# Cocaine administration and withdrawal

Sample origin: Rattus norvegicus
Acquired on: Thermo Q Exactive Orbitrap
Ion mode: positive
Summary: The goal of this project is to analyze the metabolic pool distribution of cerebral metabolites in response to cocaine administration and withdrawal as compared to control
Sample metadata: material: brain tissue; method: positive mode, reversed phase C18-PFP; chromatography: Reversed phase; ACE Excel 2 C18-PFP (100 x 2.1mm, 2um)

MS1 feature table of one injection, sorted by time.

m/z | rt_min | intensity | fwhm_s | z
472.0 | 4.44 | 3.1e4 | 2 | -
840.4 | 4.44 | 3.1e4 | 6 | -
655.2 | 4.45 | 9.2e4 | 2 | -
649.4 | 4.45 | 3.8e4 | 2 | -
643.8 | 4.45 | 3.7e4 | 3 | -
650.6 | 4.45 | 3.3e4 | 3 | -
290.2 | 4.45 | 7.1e4 | 2 | -
843.5 | 4.45 | 3.8e4 | 4 | 1
669.9 | 4.46 | 7.8e4 | 2 | -
843.1 | 4.46 | 4.6e4 | 3 | -
943.7 | 4.46 | 4.0e4 | 3 | -
498.4 | 4.46 | 4.0e4 | 3 | 1
214.2 | 4.46 | 3.8e4 | 3 | -
503.6 | 4.46 | 3.6e4 | 2 | -
289.1 | 4.46 | 3.6e4 | 5 | -
665.1 | 4.46 | 3.2e4 | 3 | -
951.8 | 4.47 | 1.3e5 | 3 | 1
947.0 | 4.47 | 9.1e4 | 2 | 1
946.0 | 4.47 | 6.6e4 | 3 | -
933.1 | 4.47 | 6.3e4 | 2 | 1
906.4 | 4.47 | 5.1e4 | 3 | 1
995.2 | 4.47 | 4.8e4 | 5 | -
236.1 | 4.47 | 4.6e4 | 3 | -
860.6 | 4.47 | 3.9e4 | 5 | 1
95.2 | 4.47 | 3.4e4 | 3 | -
855.5 | 4.47 | 3.3e4 | 3 | -
514.7 | 4.47 | 3.2e4 | 4 | -
953.5 | 4.47 | 3.1e4 | 4 | -
876.1 | 4.48 | 8.7e4 | 1 | -
883.8 | 4.48 | 8.6e4 | 3 | 1
938.6 | 4.48 | 7.5e4 | 2 | 1
878.9 | 4.48 | 7.2e4 | 3 | -
778.3 | 4.48 | 6.6e4 | 2 | -
684.5 | 4.48 | 6.5e4 | 2 | -
870.6 | 4.48 | 5.4e4 | 3 | -
513.8 | 4.48 | 5.3e4 | 3 | -
775.8 | 4.48 | 5.1e4 | 3 | 1
959.1 | 4.48 | 5.1e4 | 3 | -
783.9 | 4.48 | 4.8e4 | 3 | -
880.4 | 4.48 | 4.7e4 | 3 | 1
519.3 | 4.48 | 4.2e4 | 3 | -
466.8 | 4.48 | 4.2e4 | 2 | -
869.4 | 4.48 | 3.4e4 | 2 | -
863.8 | 4.48 | 3.2e4 | 3 | -
809.1 | 4.48 | 1.1e5 | 2 | 1
247.2 | 4.48 | 8.8e4 | 2 | -
876.9 | 4.48 | 8.1e4 | 2 | 1
811.3 | 4.48 | 6.8e4 | 3 | -
886.0 | 4.48 | 5.9e4 | 2 | 1
770.6 | 4.48 | 5.5e4 | 2 | -
890.7 | 4.48 | 5.2e4 | 2 | -
889.7 | 4.48 | 5.1e4 | 3 | -
857.0 | 4.48 | 4.8e4 | 4 | -
851.8 | 4.48 | 4.7e4 | 2 | 1
788.8 | 4.48 | 4.7e4 | 5 | 1
792.0 | 4.48 | 4.7e4 | 3 | -
515.9 | 4.48 | 4.4e4 | 3 | -
940.8 | 4.48 | 4.3e4 | 3 | 1
919.9 | 4.48 | 3.8e4 | 3 | 1
751.1 | 4.48 | 3.7e4 | 2 | 1
845.7 | 4.48 | 3.7e4 | 4 | -
874.6 | 4.48 | 3.3e4 | 3 | -
956.0 | 4.48 | 3.3e4 | 2 | -
529.1 | 4.49 | 1.4e5 | 2 | 1
770.0 | 4.49 | 9.8e4 | 2 | 1
699.3 | 4.49 | 8.9e4 | 2 | -
816.0 | 4.49 | 8.0e4 | 2 | 1
255.3 | 4.49 | 7.5e4 | 3 | -
886.4 | 4.49 | 7.1e4 | 4 | 1
818.3 | 4.49 | 6.6e4 | 2 | 1
878.6 | 4.49 | 6.3e4 | 4 | 1
792.4 | 4.49 | 6.1e4 | 3 | -
884.5 | 4.49 | 5.8e4 | 4 | -
524.8 | 4.49 | 5.4e4 | 2 | -
512.0 | 4.49 | 5.1e4 | 2 | -
821.0 | 4.49 | 5.1e4 | 2 | -
888.6 | 4.49 | 4.7e4 | 3 | -
791.2 | 4.49 | 4.3e4 | 2 | -
895.0 | 4.49 | 3.9e4 | 4 | -
914.6 | 4.49 | 3.8e4 | 3 | -
824.4 | 4.49 | 3.7e4 | 2 | -
717.3 | 4.49 | 3.2e4 | 4 | -
714.1 | 4.50 | 9.0e4 | 1 | -
449.3 | 4.50 | 6.2e4 | 3 | -
527.0 | 4.50 | 4.8e4 | 2 | 1
450.1 | 4.50 | 4.2e4 | 4 | -
525.2 | 4.50 | 4.2e4 | 3 | -
432.4 | 4.50 | 3.4e4 | 2 | -
868.0 | 4.50 | 3.4e4 | 2 | -
723.3 | 4.50 | 3.3e4 | 3 | -
208.3 | 4.50 | 1.3e5 | 3 | -
231.2 | 4.50 | 6.5e4 | 2 | -
839.0 | 4.50 | 6.4e4 | 1 | -
531.4 | 4.50 | 5.7e4 | 2 | 1
535.7 | 4.50 | 4.7e4 | 2 | 1
433.3 | 4.50 | 4.0e4 | 2 | -
830.7 | 4.50 | 3.6e4 | 3 | -
708.2 | 4.50 | 3.5e4 | 3 | -
144.4 | 4.50 | 3.3e4 | 5 | -
547.6 | 4.51 | 4.3e4 | 3 | -
522.8 | 4.51 | 3.7e4 | 4 | -
384.2 | 4.51 | 3.5e4 | 3 | -
728.6 | 4.51 | 9.3e4 | 2 | -
322.2 | 4.51 | 6.7e4 | 2 | -
538.2 | 4.51 | 6.2e4 | 2 | 1
553.2 | 4.51 | 3.3e4 | 2 | -
743.1 | 4.52 | 4.5e4 | 2 | -
550.2 | 4.52 | 3.4e4 | 2 | -
795.3 | 4.52 | 3.2e4 | 3 | -
533.7 | 4.52 | 3.1e4 | 2 | -
557.5 | 4.53 | 8.7e4 | 2 | 1
743.5 | 4.53 | 7.0e4 | 3 | -
544.7 | 4.53 | 3.8e4 | 2 | -
315.2 | 4.53 | 3.7e4 | 3 | -
568.9 | 4.54 | 1.0e5 | 2 | 1
314.2 | 4.54 | 7.4e4 | 2 | -
564.4 | 4.54 | 6.5e4 | 2 | 1
758.0 | 4.54 | 4.9e4 | 3 | -
155.1 | 4.54 | 4.8e4 | 86 | -
268.3 | 4.54 | 3.7e4 | 10 | -
462.1 | 4.54 | 3.6e4 | 2 | -
560.1 | 4.54 | 4.8e4 | 3 | -
261.2 | 4.54 | 4.4e4 | 3 | -
566.5 | 4.54 | 3.6e4 | 3 | -
192.2 | 4.55 | 1.1e5 | 2 | -
95.6 | 4.55 | 9.4e4 | 3 | -
772.7 | 4.55 | 6.0e4 | 2 | -
329.9 | 4.55 | 3.0e4 | 3 | -
479.7 | 4.56 | 7.4e4 | 2 | 1
787.5 | 4.56 | 4.5e4 | 3 | -
579.7 | 4.56 | 4.2e4 | 2 | -
336.1 | 4.56 | 3.8e4 | 3 | -
583.5 | 4.56 | 3.5e4 | 2 | -
894.5 | 4.57 | 7.7e4 | 2 | -
902.8 | 4.57 | 7.4e4 | 3 | 1
896.9 | 4.57 | 6.2e4 | 3 | 1
590.7 | 4.57 | 5.7e4 | 2 | 1
907.4 | 4.57 | 5.4e4 | 3 | -
912.2 | 4.57 | 4.0e4 | 2 | -
904.6 | 4.57 | 3.7e4 | 4 | 1
827.4 | 4.57 | 8.5e4 | 2 | 1
890.2 | 4.57 | 8.5e4 | 3 | -
833.0 | 4.57 | 8.3e4 | 2 | -
488.5 | 4.57 | 6.8e4 | 2 | 1
896.0 | 4.57 | 6.7e4 | 2 | -
901.2 | 4.57 | 5.9e4 | 3 | -
908.6 | 4.57 | 5.1e4 | 3 | -
802.0 | 4.57 | 5.0e4 | 2 | 1
834.7 | 4.57 | 4.9e4 | 3 | -
597.4 | 4.57 | 4.4e4 | 3 | -
911.7 | 4.57 | 4.1e4 | 4 | -
589.0 | 4.57 | 3.5e4 | 4 | -
822.0 | 4.58 | 1.0e5 | 3 | -
601.8 | 4.58 | 5.6e4 | 2 | 1
833.6 | 4.58 | 4.5e4 | 4 | -
598.4 | 4.58 | 3.0e4 | 3 | -
497.3 | 4.59 | 1.3e5 | 3 | 1
612.8 | 4.59 | 6.3e4 | 2 | 1
604.3 | 4.59 | 5.1e4 | 3 | -
608.4 | 4.59 | 4.6e4 | 2 | -
211.1 | 4.59 | 4.1e4 | 5 | -
254.2 | 4.59 | 1.5e5 | 2 | 1
506.2 | 4.59 | 1.3e5 | 1 | 1
628.1 | 4.59 | 1.2e5 | 2 | 1
623.9 | 4.59 | 5.7e4 | 2 | -
615.3 | 4.59 | 4.8e4 | 2 | -
502.9 | 4.59 | 4.8e4 | 2 | -
389.3 | 4.59 | 3.5e4 | 3 | -
268.9 | 4.59 | 3.3e4 | 16 | -
492.3 | 4.59 | 3.0e4 | 4 | -
639.4 | 4.60 | 9.0e4 | 3 | 1
191.1 | 4.60 | 5.7e4 | 2 | -
339.3 | 4.60 | 3.5e4 | 3 | -
511.4 | 4.60 | 3.1e4 | 2 | -
846.1 | 4.60 | 3.0e4 | 3 | -
514.9 | 4.61 | 1.2e5 | 2 | -
639.0 | 4.61 | 9.5e4 | 2 | -
515.9 | 4.61 | 7.4e4 | 3 | -
317.2 | 4.61 | 6.6e4 | 2 | -
241.2 | 4.61 | 4.9e4 | 2 | -
316.2 | 4.61 | 4.9e4 | 3 | -
213.0 | 4.61 | 4.5e4 | 9 | -
245.2 | 4.61 | 3.7e4 | 3 | -
315.2 | 4.61 | 3.6e4 | 3 | -
630.5 | 4.61 | 3.5e4 | 3 | 1
318.2 | 4.61 | 3.5e4 | 3 | -
513.4 | 4.61 | 3.1e4 | 2 | -
512.3 | 4.61 | 3.0e4 | 2 | -
523.8 | 4.62 | 1.1e5 | 2 | -
177.1 | 4.62 | 9.6e4 | 3 | -
646.0 | 4.62 | 4.4e4 | 2 | 1
521.2 | 4.62 | 3.9e4 | 2 | -
860.8 | 4.62 | 3.2e4 | 3 | -
650.1 | 4.62 | 9.7e4 | 3 | -
524.7 | 4.62 | 6.6e4 | 2 | 1
656.9 | 4.62 | 6.3e4 | 2 | -
519.1 | 4.62 | 3.8e4 | 2 | -
662.1 | 4.62 | 3.5e4 | 3 | -
205.0 | 4.63 | 1.0e5 | 20 | -
187.0 | 4.63 | 9.6e4 | 38 | -
534.5 | 4.63 | 5.9e4 | 3 | 1
663.6 | 4.63 | 5.1e4 | 2 | -
529.1 | 4.63 | 5.0e4 | 2 | -
394.4 | 4.63 | 4.4e4 | 2 | -
657.3 | 4.63 | 4.1e4 | 3 | -
526.5 | 4.63 | 3.9e4 | 2 | -
542.3 | 4.64 | 7.3e4 | 2 | -
672.2 | 4.64 | 7.1e4 | 2 | 1
538.1 | 4.64 | 6.2e4 | 2 | 1
667.8 | 4.64 | 5.4e4 | 2 | -
535.1 | 4.64 | 4.4e4 | 3 | -
543.8 | 4.64 | 3.8e4 | 4 | -
531.4 | 4.64 | 3.2e4 | 3 | -
659.3 | 4.64 | 3.0e4 | 2 | -
683.0 | 4.64 | 1.2e5 | 2 | 1
552.3 | 4.64 | 6.1e4 | 2 | 1
89.3 | 4.64 | 3.8e4 | 36 | -
539.6 | 4.64 | 3.3e4 | 2 | -
678.8 | 4.64 | 3.0e4 | 2 | -
694.1 | 4.65 | 1.2e5 | 2 | -
560.1 | 4.65 | 1.0e5 | 3 | -
546.6 | 4.65 | 6.8e4 | 3 | 1
543.3 | 4.65 | 5.8e4 | 3 | -
555.3 | 4.65 | 5.6e4 | 2 | -
545.3 | 4.65 | 5.4e4 | 2 | -
695.4 | 4.65 | 5.1e4 | 2 | -
548.8 | 4.65 | 4.8e4 | 3 | -
689.9 | 4.65 | 4.6e4 | 2 | -
680.8 | 4.65 | 3.7e4 | 3 | -
558.6 | 4.66 | 6.3e4 | 2 | -
560.7 | 4.66 | 5.6e4 | 4 | -
556.1 | 4.66 | 3.8e4 | 3 | -
554.1 | 4.66 | 3.4e4 | 3 | -
705.1 | 4.66 | 9.0e4 | 2 | 1
573.2 | 4.66 | 8.9e4 | 2 | 1
569.6 | 4.66 | 8.7e4 | 3 | -
585.1 | 4.66 | 7.3e4 | 2 | -
564.3 | 4.66 | 7.3e4 | 3 | 1
557.4 | 4.66 | 5.1e4 | 2 | -
701.2 | 4.66 | 4.2e4 | 2 | -
562.9 | 4.66 | 3.9e4 | 4 | -
322.1 | 4.66 | 3.9e4 | 3 | -
711.7 | 4.66 | 3.8e4 | 2 | -
696.6 | 4.66 | 3.8e4 | 2 | -
328.3 | 4.66 | 3.2e4 | 3 | -
716.2 | 4.67 | 9.9e4 | 2 | 1
566.3 | 4.67 | 6.5e4 | 2 | -
579.3 | 4.67 | 4.2e4 | 2 | -
572.3 | 4.67 | 3.9e4 | 3 | -
476.5 | 4.67 | 3.1e4 | 3 | -
581.9 | 4.68 | 1.1e5 | 2 | 1
727.2 | 4.68 | 9.5e4 | 2 | 1
575.1 | 4.68 | 6.3e4 | 2 | -
435.3 | 4.68 | 3.3e4 | 2 | -
590.6 | 4.69 | 9.5e4 | 2 | -
587.2 | 4.69 | 7.6e4 | 2 | 1
499.1 | 4.69 | 6.4e4 | 2 | 1
583.9 | 4.69 | 6.2e4 | 3 | -
490.9 | 4.69 | 6.0e4 | 3 | 1
506.1 | 4.69 | 5.7e4 | 5 | -
749.2 | 4.69 | 5.5e4 | 2 | -
571.8 | 4.69 | 4.5e4 | 3 | -
596.2 | 4.69 | 1.1e5 | 2 | 1
589.3 | 4.69 | 7.4e4 | 2 | -
506.6 | 4.69 | 6.8e4 | 2 | -
580.4 | 4.69 | 6.7e4 | 2 | -
738.3 | 4.69 | 6.7e4 | 2 | 1
592.2 | 4.69 | 5.2e4 | 2 | -
592.7 | 4.69 | 4.7e4 | 2 | -
495.6 | 4.69 | 4.2e4 | 3 | -
502.9 | 4.69 | 3.9e4 | 4 | -
512.4 | 4.69 | 3.5e4 | 3 | -
505.5 | 4.70 | 8.9e4 | 1 | -
601.6 | 4.70 | 6.7e4 | 2 | -
605.1 | 4.70 | 9.1e4 | 3 | -
608.3 | 4.70 | 9.1e4 | 2 | 1
617.3 | 4.70 | 8.6e4 | 2 | 1
613.8 | 4.70 | 8.2e4 | 2 | -
599.7 | 4.70 | 6.9e4 | 3 | 1
760.2 | 4.70 | 6.2e4 | 2 | 1
610.2 | 4.70 | 5.9e4 | 3 | -
270.2 | 4.70 | 5.3e4 | 2 | -
771.2 | 4.70 | 5.2e4 | 2 | 1
517.3 | 4.70 | 5.1e4 | 2 | -
261.1 | 4.70 | 4.6e4 | 2 | -
508.9 | 4.70 | 4.4e4 | 3 | -
316.1 | 4.70 | 4.3e4 | 2 | -
511.2 | 4.70 | 4.3e4 | 3 | -
606.9 | 4.70 | 3.8e4 | 3 | -
298.0 | 4.70 | 3.3e4 | 2 | -
520.2 | 4.71 | 1.3e5 | 2 | -
621.5 | 4.71 | 9.9e4 | 2 | -
622.5 | 4.71 | 9.2e4 | 2 | 1
521.1 | 4.71 | 8.3e4 | 2 | -
626.1 | 4.71 | 7.7e4 | 2 | 1
615.6 | 4.71 | 5.4e4 | 2 | -
517.8 | 4.71 | 5.1e4 | 2 | -
525.0 | 4.71 | 4.9e4 | 3 | -
782.1 | 4.71 | 4.8e4 | 3 | -
260.1 | 4.71 | 4.8e4 | 2 | -
522.1 | 4.71 | 4.7e4 | 2 | 1
510.1 | 4.71 | 4.6e4 | 2 | -
518.9 | 4.71 | 3.6e4 | 3 | -
503.9 | 4.71 | 3.2e4 | 4 | -
627.9 | 4.72 | 9.0e4 | 2 | -
242.3 | 4.72 | 7.6e4 | 2 | -
188.1 | 4.72 | 6.0e4 | 3 | -
619.1 | 4.72 | 5.5e4 | 2 | -
525.6 | 4.72 | 4.2e4 | 3 | -
534.9 | 4.72 | 1.3e5 | 3 | 1
634.7 | 4.72 | 1.0e5 | 2 | 1
532.3 | 4.72 | 9.0e4 | 2 | -
240.2 | 4.72 | 7.3e4 | 3 | -
537.0 | 4.72 | 6.5e4 | 3 | -
793.1 | 4.72 | 5.1e4 | 2 | -
624.3 | 4.72 | 3.9e4 | 2 | -
647.1 | 4.73 | 1.4e5 | 2 | 1
655.8 | 4.73 | 1.3e5 | 2 | 1
543.0 | 4.73 | 1.2e5 | 2 | -
648.9 | 4.73 | 1.2e5 | 2 | -
643.5 | 4.73 | 1.1e5 | 2 | 1
244.2 | 4.73 | 9.1e4 | 2 | -
547.3 | 4.73 | 8.0e4 | 2 | 1
543.9 | 4.73 | 7.0e4 | 2 | 1
546.3 | 4.73 | 6.9e4 | 2 | -
640.2 | 4.73 | 6.6e4 | 2 | 1
652.5 | 4.73 | 6.3e4 | 2 | -
539.2 | 4.73 | 6.0e4 | 3 | -
538.1 | 4.73 | 5.9e4 | 2 | -
175.0 | 4.73 | 5.6e4 | 55 | -
268.2 | 4.73 | 5.5e4 | 2 | -
636.6 | 4.73 | 5.3e4 | 2 | -
540.3 | 4.73 | 4.6e4 | 3 | -
633.4 | 4.73 | 4.5e4 | 2 | -
645.4 | 4.73 | 4.5e4 | 3 | -
804.1 | 4.73 | 4.3e4 | 2 | -
631.8 | 4.73 | 3.5e4 | 4 | -
115.2 | 4.73 | 3.2e4 | 61 | -
395.3 | 4.74 | 7.6e4 | 3 | -
657.5 | 4.74 | 6.0e4 | 3 | -
661.1 | 4.74 | 3.6e4 | 3 | 1
541.2 | 4.74 | 3.5e4 | 3 | -
564.2 | 4.75 | 1.1e5 | 2 | -
673.5 | 4.75 | 9.5e4 | 3 | -
664.6 | 4.75 | 9.2e4 | 2 | -
565.2 | 4.75 | 8.9e4 | 2 | 1
550.5 | 4.75 | 7.4e4 | 2 | -
554.2 | 4.75 | 7.2e4 | 2 | 1
379.2 | 4.75 | 7.0e4 | 2 | -
549.5 | 4.75 | 6.9e4 | 3 | -
255.3 | 4.75 | 4.7e4 | 6 | -
272.1 | 4.75 | 4.2e4 | 4 | -
401.4 | 4.75 | 4.1e4 | 2 | -
194.2 | 4.75 | 3.6e4 | 22 | -
562.7 | 4.75 | 3.4e4 | 2 | -
426.1 | 4.75 | 5.4e4 | 2 | 1
675.7 | 4.75 | 4.9e4 | 1 | -
568.8 | 4.75 | 4.5e4 | 3 | -
576.1 | 4.75 | 3.9e4 | 3 | -
561.6 | 4.75 | 3.7e4 | 2 | -
659.7 | 4.75 | 3.0e4 | 2 | -
579.0 | 4.76 | 9.6e4 | 2 | 1
229.2 | 4.76 | 4.1e4 | 3 | -
282.3 | 4.76 | 3.9e4 | 5 | -
574.6 | 4.76 | 3.6e4 | 3 | 1
670.2 | 4.76 | 3.2e4 | 3 | -
583.8 | 4.76 | 3.2e4 | 3 | -
577.5 | 4.76 | 3.1e4 | 3 | -
228.2 | 4.77 | 1.4e5 | 3 | -
594.5 | 4.77 | 5.1e4 | 2 | -
587.9 | 4.77 | 3.6e4 | 4 | -
584.4 | 4.77 | 3.6e4 | 3 | -
700.1 | 4.77 | 3.4e4 | 3 | -
593.6 | 4.77 | 5.5e4 | 3 | -
587.0 | 4.77 | 5.0e4 | 3 | -
601.0 | 4.77 | 3.8e4 | 3 | -
595.3 | 4.77 | 3.8e4 | 2 | -
280.2 | 4.78 | 7.4e4 | 4 | -
338.1 | 4.78 | 6.0e4 | 2 | -
244.2 | 4.80 | 1.4e5 | 2 | -
409.1 | 4.80 | 8.9e4 | 3 | 1
442.2 | 4.80 | 3.2e4 | 5 | -
207.0 | 4.80 | 6.5e4 | 16 | -
473.1 | 4.83 | 3.6e4 | 2 | -
219.1 | 4.85 | 6.1e4 | 3 | -
348.1 | 4.85 | 5.2e4 | 5 | -
268.4 | 4.85 | 3.4e4 | 2 | -
206.2 | 4.86 | 6.9e4 | 7 | -
218.1 | 4.86 | 6.1e4 | 4 | -
247.2 | 4.86 | 3.2e4 | 4 | -
204.2 | 4.87 | 8.4e4 | 17 | -
86.5 | 4.87 | 3.7e4 | 10 | -
172.3 | 4.87 | 6.6e4 | 2 | -
330.0 | 4.88 | 3.9e4 | 5 | -
230.2 | 4.89 | 5.6e4 | 3 | -
176.1 | 4.89 | 3.6e4 | 57 | -
183.1 | 4.90 | 7.0e4 | 5 | -
343.6 | 4.90 | 6.9e4 | 3 | -
345.3 | 4.90 | 5.8e4 | 3 | -
329.1 | 4.90 | 5.6e4 | 5 | -
